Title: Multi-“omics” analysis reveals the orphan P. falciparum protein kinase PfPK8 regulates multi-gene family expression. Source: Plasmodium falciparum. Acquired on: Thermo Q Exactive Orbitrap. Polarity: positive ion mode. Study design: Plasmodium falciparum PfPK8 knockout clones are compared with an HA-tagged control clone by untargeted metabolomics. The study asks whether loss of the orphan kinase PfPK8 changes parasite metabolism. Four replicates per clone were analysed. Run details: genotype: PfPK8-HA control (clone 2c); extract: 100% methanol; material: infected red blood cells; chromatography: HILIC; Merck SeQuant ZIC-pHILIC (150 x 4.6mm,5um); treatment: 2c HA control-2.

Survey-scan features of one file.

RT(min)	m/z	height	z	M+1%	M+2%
10.00	476.930	2.4e5	-	-	-
10.00	409.210	1.9e5	-	-	-
10.02	88.075	5.9e5	-	-	-
10.02	217.108	3.3e5	-	-	-
10.02	148.060	2.5e5	-	-	-
10.02	965.392	2.3e5	-	-	-
10.03	923.397	5.3e5	-	-	-
10.03	250.119	2.5e5	-	-	-
10.05	195.102	1.2e6	-	-	-
10.05	804.348	8.2e5	-	-	-
10.05	200.097	7.2e5	-	-	-
10.06	166.050	2.8e5	-	-	-
10.06	279.159	2.7e5	-	-	-
10.06	284.221	2.6e5	-	-	-
10.08	341.763	8.5e5	-	-	-
10.08	137.050	8.3e5	-	-	-
10.08	685.299	7.3e5	-	-	-
10.08	146.081	5.6e5	-	-	-
10.08	231.170	4.8e5	-	-	-
10.08	451.197	4.6e5	-	-	-
10.08	144.138	4.3e5	-	-	-
10.08	245.150	2.2e5	-	-	-
10.08	111.044	1.5e5	-	-	-
10.09	815.698	8.0e5	-	-	-
10.09	299.220	7.4e5	-	-	-
10.09	88.075	5.5e5	-	-	-
10.11	137.032	1.1e6	-	-	-
10.11	392.287	7.2e5	-	-	-
10.11	241.154	2.3e5	-	-	-
10.13	804.848	7.1e5	-	-	-
10.13	177.127	5.0e5	-	-	-
10.13	406.353	2.6e5	-	-	-
10.14	273.084	1.2e6	-	-	-
10.14	221.096	4.4e5	-	-	-
10.16	1084.440	4.5e5	-	-	-
10.16	192.138	1.7e5	-	-	-
10.17	100.076	1.1e6	-	-	-
10.17	977.382	5.6e5	-	-	-
10.17	224.128	2.5e5	-	-	-
10.20	228.269	3.4e5	-	-	-
10.22	976.384	9.6e5	-	-	-
10.22	188.111	2.5e5	-	-	-
10.22	250.188	2.2e5	-	-	-
10.23	880.380	8.6e5	-	-	-
10.23	235.689	7.9e5	-	-	-
10.23	213.099	7.3e5	-	-	-
10.23	229.155	2.9e5	-	-	-
10.23	813.684	2.7e5	-	-	-
10.23	113.107	2.6e5	-	-	-
10.23	223.097	2.1e5	-	-	-
10.25	549.748	2.3e5	-	-	-
10.25	169.086	2.1e5	-	-	-
10.26	500.189	4.5e5	-	-	-
10.26	161.096	2.2e5	-	-	-
10.26	356.257	2.0e5	-	-	-
10.28	406.182	7.7e5	-	-	-
10.28	413.290	7.6e5	-	-	-
10.29	239.159	9.0e5	-	-	-
10.29	374.236	6.1e5	-	-	-
10.29	797.841	5.9e5	-	-	-
10.29	88.075	5.9e5	-	-	-
10.29	131.118	2.7e5	-	-	-
10.31	239.208	1.2e6	-	-	-
10.32	1033.101	6.9e5	-	-	-
10.32	509.418	4.5e5	-	-	-
10.34	239.001	9.3e5	-	-	-
10.37	348.257	5.5e5	-	-	-
10.37	228.179	3.4e5	-	-	-
10.39	1192.168	1.1e6	-	-	-
10.40	250.119	2.4e5	-	-	-
10.42	146.980	3.1e5	-	-	-
10.43	956.403	1.1e6	-	-	-
10.43	719.302	9.0e5	-	-	-
10.43	239.166	3.8e5	-	-	-
10.43	466.197	3.5e5	-	-	-
10.45	1113.133	1.3e6	-	-	-
10.45	1192.001	1.2e6	-	-	-
10.46	1112.134	1.1e6	-	-	-
10.46	836.352	7.2e5	-	-	-
10.46	112.050	4.0e5	-	-	-
10.48	240.129	1.1e6	-	-	-
10.49	1192.165	1.2e6	3	199	-
10.49	1193.000	1.0e6	2	105	-
10.49	152.037	9.7e5	-	-	-
10.49	1033.768	7.9e5	-	-	-
10.51	239.051	9.3e5	-	-	-
10.52	1033.436	9.4e5	-	-	-
10.52	478.279	8.3e5	-	-	-
10.54	455.217	1.1e6	-	-	-
10.54	105.933	1.0e6	-	-	-
10.54	1113.466	1.0e6	-	-	-
10.54	113.107	6.2e5	-	-	-
10.55	1271.863	7.7e5	-	-	-
10.57	1192.832	1.1e6	-	-	-
10.57	372.249	1.0e6	-	-	-
10.57	106.045	2.6e5	-	-	-
10.58	1034.100	8.0e5	-	-	-
10.60	1112.466	1.2e6	-	-	-
10.60	477.091	1.2e6	-	-	-
10.60	1191.835	6.9e5	-	-	-
10.60	413.290	6.9e5	-	-	-
10.62	284.164	4.0e5	-	-	-
10.63	239.159	1.1e6	-	-	-
10.63	976.387	7.8e5	-	-	-
10.65	132.097	2.1e5	-	-	-
10.68	475.222	1.1e6	-	-	-
10.68	228.269	4.3e5	-	-	-
10.71	977.382	5.6e5	-	-	-
10.74	171.149	1.0e6	-	-	-
10.74	86.096	1.0e6	-	-	-
10.74	846.398	7.1e5	1	20	-
10.74	753.258	5.3e5	-	-	-
10.74	247.166	4.5e5	-	-	-
10.74	271.319	4.2e5	-	-	-
10.74	250.118	3.7e5	-	-	-
10.75	515.160	1.1e6	1	22	-
10.75	499.242	5.9e5	-	-	-
10.75	556.264	5.4e5	-	-	-
10.75	161.096	3.9e5	-	-	-
10.75	409.211	3.4e5	-	-	-
10.75	358.234	2.4e5	-	-	-
10.75	241.155	2.1e5	-	-	-
10.75	177.091	2.0e5	-	-	-
10.77	507.186	7.9e5	-	-	-
10.77	122.096	4.2e5	-	-	-
10.77	485.333	2.5e5	-	-	-
10.77	133.086	2.0e5	-	-	-
10.79	146.081	7.0e5	-	-	-
10.79	789.618	2.7e5	1	61	-
10.79	111.044	2.7e5	-	-	-
10.79	370.151	2.4e5	-	-	-
10.79	526.873	1.6e5	-	-	-
10.79	372.269	1.4e5	-	-	-
10.79	452.360	1.4e5	-	-	-
10.80	263.196	7.9e5	-	-	-
10.80	622.286	7.3e5	1	31	-
10.80	815.699	7.2e5	1	56	-
10.80	469.338	4.5e5	-	-	-
10.80	762.598	3.7e5	-	-	-
10.80	130.966	2.7e5	-	-	-
10.80	211.593	2.6e5	-	-	-
10.80	521.166	1.6e5	-	-	-
10.80	302.564	1.5e5	-	-	-
10.80	758.568	1.1e5	-	-	-
10.82	760.584	7.7e5	1	45	-
10.82	813.684	6.0e5	-	-	-
10.82	276.119	4.2e5	-	-	-
10.82	340.303	4.0e5	-	-	-
10.82	221.092	3.8e5	-	-	-
10.82	132.084	3.7e5	-	-	-
10.82	413.790	3.5e5	-	-	-
10.82	545.142	2.9e5	-	-	-
10.82	232.154	2.5e5	-	-	-
10.82	253.121	2.4e5	-	-	-
10.82	196.105	1.9e5	-	-	-
10.82	508.190	1.9e5	-	-	-
10.82	517.158	1.8e5	-	-	-
10.82	194.084	1.7e5	-	-	-
10.82	215.128	1.6e5	-	-	-
10.82	354.079	1.5e5	-	-	-
10.83	422.178	7.7e5	-	-	-
10.83	529.168	5.9e5	-	-	-
10.83	462.349	4.4e5	-	-	-
10.83	133.099	2.2e5	-	-	-
10.83	734.567	2.2e5	-	-	-
10.83	244.263	1.9e5	-	-	-
10.83	332.182	1.3e5	-	-	-
10.83	224.014	1.2e5	-	-	-
10.83	186.136	1.2e5	-	-	-
10.85	283.070	2.6e5	-	-	-
10.85	87.100	2.2e5	-	-	-
10.85	343.190	2.1e5	-	-	-
10.85	744.553	2.0e5	-	-	-
10.85	283.126	1.9e5	-	-	-
10.85	297.144	1.8e5	-	-	-
10.85	173.128	1.5e5	-	-	-
10.85	138.055	1.2e5	-	-	-
10.85	538.394	1.2e5	-	-	-
10.87	124.087	3.7e5	-	-	-
10.87	718.538	3.5e5	1	44	-
10.87	644.268	2.2e5	-	-	-
10.87	463.217	2.2e5	-	-	-
10.87	187.126	2.2e5	-	-	-
10.87	786.599	2.2e5	-	-	-
10.87	575.124	1.4e5	-	-	-
10.88	559.150	1.7e5	-	-	-
10.88	423.181	1.6e5	-	-	-
10.88	817.705	1.5e5	-	-	-
10.88	511.288	1.1e5	-	-	-
10.90	132.114	9.0e5	-	-	-
10.90	746.569	4.4e5	-	-	-
10.90	599.400	2.7e5	-	-	-
10.90	451.327	1.4e5	-	-	-
10.90	735.571	1.3e5	-	-	-
10.90	362.156	1.2e5	-	-	-
10.91	406.170	9.9e5	1	21	-
10.91	307.044	9.9e5	1	12	6
10.91	171.113	8.5e5	-	-	-
10.91	291.070	8.4e5	-	-	-
10.91	349.264	7.9e5	-	-	-
